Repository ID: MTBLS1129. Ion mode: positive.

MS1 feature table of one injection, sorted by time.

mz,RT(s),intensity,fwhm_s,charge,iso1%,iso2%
520.561,232,4.1e3,1,-,-,-
530.076,232,9.3e3,2,2,48,-
758.570,232,7.2e3,23,-,-,-
208.943,232,5.9e3,27,-,-,-
273.951,232,4.2e3,9,-,-,-
530.330,233,9.3e3,2,-,-,-
699.109,233,7.7e3,2,3,98,-
528.841,233,7.4e3,2,2,61,-
231.904,233,6.5e3,4,-,-,-
701.093,233,5.8e3,2,3,65,-
531.318,233,4.5e3,1,-,-,-
531.572,233,4.2e3,2,-,-,-
278.024,233,3.9e3,7,-,-,-
529.089,233,7.0e3,2,-,-,-
541.336,233,1.0e4,2,-,-,-
541.083,233,1.0e4,2,2,57,-
540.101,233,9.2e3,2,-,-,-
539.845,233,8.8e3,2,2,71,-
713.783,233,7.2e3,3,3,103,-
542.576,234,5.7e3,2,-,-,-
715.430,234,5.1e3,2,3,106,-
542.328,234,5.1e3,2,-,-,-
730.441,234,4.9e3,2,3,68,-
552.343,234,1.1e4,2,-,-,-
551.105,234,1.0e4,2,-,-,-
550.851,234,9.9e3,3,2,63,-
552.094,234,9.8e3,2,2,63,-
728.460,234,6.7e3,2,-,-,-
553.581,234,5.8e3,2,-,-,-
729.130,234,4.3e3,2,-,-,-
82.013,235,6.5e3,130,-,-,-
743.131,235,5.8e3,2,3,127,-
553.330,235,5.2e3,2,-,-,-
744.784,235,3.8e3,2,3,135,-
563.351,235,1.2e4,2,-,-,-
562.111,235,1.1e4,2,-,-,-
563.097,235,1.1e4,2,2,66,-
561.861,235,9.7e3,2,2,83,-
564.337,235,5.9e3,2,-,-,-
760.584,235,1.4e4,21,-,-,-
399.770,235,6.1e3,22,-,-,-
218.974,235,3.9e3,6,-,-,-
574.357,236,1.4e4,2,-,-,-
573.117,236,1.2e4,2,-,-,-
574.109,236,1.1e4,2,-,-,-
572.868,236,1.0e4,2,2,88,-
240.673,236,6.3e3,2,-,-,-
757.809,236,6.1e3,2,3,108,-
575.345,236,6.1e3,2,2,53,-
759.459,236,4.3e3,1,3,118,-
784.584,236,4.2e3,16,-,-,-
480.337,236,3.7e4,2,1,29,-
585.363,236,1.3e4,2,-,-,-
584.125,236,1.2e4,2,-,-,-
585.117,236,1.2e4,2,2,71,-
772.483,236,5.9e3,2,3,94,-
479.332,236,5.5e3,2,-,-,-
782.566,236,4.6e3,18,-,-,-
774.137,236,4.1e3,2,3,116,-
583.874,236,1.3e4,2,2,66,-
586.352,236,6.5e3,2,-,-,-
257.975,236,4.3e3,7,-,-,-
596.368,236,1.4e4,2,-,-,-
594.880,236,1.2e4,2,2,79,-
586.604,236,6.7e3,2,-,-,-
787.161,236,5.4e3,2,3,96,-
101.949,236,5.3e3,128,-,-,-
596.868,236,4.6e3,2,-,-,-
789.142,236,4.4e3,3,3,79,-
595.630,236,4.0e3,2,-,-,-
595.129,237,1.4e4,2,-,-,-
596.117,237,1.1e4,2,2,79,-
597.359,237,5.9e3,1,-,-,-
590.877,237,4.3e3,2,-,-,-
607.122,237,1.1e4,1,2,85,-
199.187,237,6.1e3,27,-,-,-
803.818,237,4.7e3,1,-,-,-
606.636,237,4.4e3,2,-,-,-
607.376,237,1.4e4,2,-,-,-
606.138,237,1.4e4,2,-,-,-
605.886,237,1.2e4,2,2,81,-
288.214,237,9.2e3,2,-,-,-
124.086,237,7.9e3,41,-,-,-
608.615,237,7.0e3,2,-,-,-
802.170,237,6.0e3,2,3,76,-
608.867,237,3.8e3,1,-,-,-
115.960,237,3.8e3,12,-,-,-
616.892,238,1.2e4,2,2,97,-
816.511,238,5.8e3,2,3,131,-
619.375,238,5.5e3,2,2,73,-
617.645,238,4.9e3,2,-,-,-
818.492,238,4.5e3,2,-,-,-
617.145,238,1.4e4,2,-,-,-
618.381,238,1.2e4,2,-,-,-
618.134,238,1.2e4,2,2,78,-
629.387,238,1.6e4,2,2,38,-
628.153,238,1.5e4,2,-,-,-
255.942,238,1.3e4,3,-,-,-
629.141,238,1.2e4,1,2,95,-
627.899,238,1.1e4,2,2,95,-
630.634,238,7.0e3,2,-,-,-
507.118,238,6.7e3,2,-,-,-
506.916,238,5.0e3,2,-,-,-
507.905,238,4.4e3,2,-,-,-
508.111,238,4.2e3,2,-,-,-
638.904,239,1.1e4,3,2,117,-
177.955,239,4.9e3,5,-,-,-
639.156,239,1.7e4,2,-,-,-
640.400,239,1.4e4,2,-,-,-
640.144,239,1.2e4,2,2,95,-
515.921,239,8.1e3,2,-,-,-
641.641,239,7.7e3,2,-,-,-
515.722,239,7.6e3,2,-,-,-
639.661,239,6.2e3,2,-,-,-
845.860,239,6.1e3,2,3,101,-
514.933,239,5.6e3,2,-,-,-
516.917,239,4.9e3,2,-,-,-
516.122,239,4.5e3,2,-,-,-
847.519,239,4.5e3,2,3,117,-
512.515,239,4.5e3,2,-,-,-
634.899,239,4.4e3,2,-,-,-
516.711,239,4.4e3,2,-,-,-
514.733,239,4.3e3,2,-,-,-
641.383,239,6.5e3,2,-,-,-
651.403,240,1.5e4,2,-,-,-
649.912,240,1.2e4,2,2,101,-
651.150,240,1.2e4,2,2,103,-
524.728,240,1.0e4,2,-,-,-
525.723,240,7.6e3,2,-,-,-
652.646,240,7.4e3,2,-,-,-
524.925,240,7.2e3,2,-,-,-
523.741,240,7.1e3,1,-,-,-
652.395,240,7.1e3,2,2,67,-
862.521,240,6.7e3,2,-,-,-
525.514,240,6.1e3,1,-,-,-
651.902,240,5.8e3,2,-,-,-
523.941,240,5.6e3,2,-,-,-
860.540,240,5.5e3,1,3,140,-
523.536,240,4.8e3,2,-,-,-
525.922,240,4.6e3,2,-,-,-
521.323,240,4.6e3,1,-,-,-
661.170,240,1.8e4,2,2,41,-
662.407,240,1.7e4,2,-,-,-
650.162,240,1.6e4,2,2,39,-
660.916,240,1.4e4,2,2,103,-
662.157,240,1.3e4,2,2,96,-
533.331,240,1.2e4,2,-,-,-
534.524,240,9.9e3,2,-,-,-
532.746,240,7.6e3,2,-,-,-
532.340,240,7.5e3,2,-,-,-
534.726,240,7.0e3,2,-,-,-
875.879,240,6.6e3,1,-,-,-
875.212,240,6.3e3,2,-,-,-
876.867,240,5.2e3,1,3,110,-
663.903,240,5.0e3,2,-,-,-
529.136,240,4.6e3,2,-,-,-
535.513,240,4.3e3,2,-,-,-
671.925,240,1.5e4,1,2,110,-
542.539,240,1.4e4,2,-,-,-
541.148,240,1.2e4,2,-,-,-
532.543,240,1.0e4,2,-,-,-
543.330,240,9.6e3,2,-,-,-
663.655,240,8.5e3,2,-,-,-
673.920,240,7.3e3,2,-,-,-
534.324,240,6.7e3,2,-,-,-
537.942,240,5.1e3,2,-,-,-
656.911,240,4.6e3,3,-,-,-
672.180,241,2.3e4,2,-,-,-
542.338,241,2.1e4,2,-,-,-
673.415,241,2.1e4,2,1,38,-
673.165,241,1.5e4,2,2,93,-
541.348,241,1.5e4,2,-,-,-
542.137,241,1.4e4,2,-,-,-
543.130,241,1.3e4,2,-,-,-
541.548,241,1.2e4,2,-,-,-
674.655,241,1.0e4,2,-,-,-
543.530,241,9.8e3,2,-,-,-
672.677,241,9.1e3,2,-,-,-
538.933,241,7.5e3,2,-,-,-
889.889,241,7.1e3,2,3,147,-
674.909,241,7.1e3,2,-,-,-
542.740,241,6.5e3,2,-,-,-
891.539,241,6.0e3,2,3,103,-
890.889,241,5.3e3,2,-,-,-
218.977,241,3.9e3,3,-,-,-
551.141,241,2.4e4,3,-,-,-
683.185,241,2.4e4,2,-,-,-
550.153,241,2.2e4,2,-,-,-
550.941,241,2.0e4,2,-,-,-
684.424,241,1.8e4,2,-,-,-
551.344,241,1.7e4,2,-,-,-
682.938,241,1.6e4,2,2,106,-
684.170,241,1.5e4,2,2,96,-
550.354,241,1.4e4,2,-,-,-
549.952,241,1.4e4,2,-,-,-
551.936,241,1.2e4,2,-,-,-
683.684,241,9.2e3,2,-,-,-
158.960,241,8.8e3,131,-,-,-
904.565,241,8.4e3,2,3,156,-
547.737,241,7.7e3,2,-,-,-
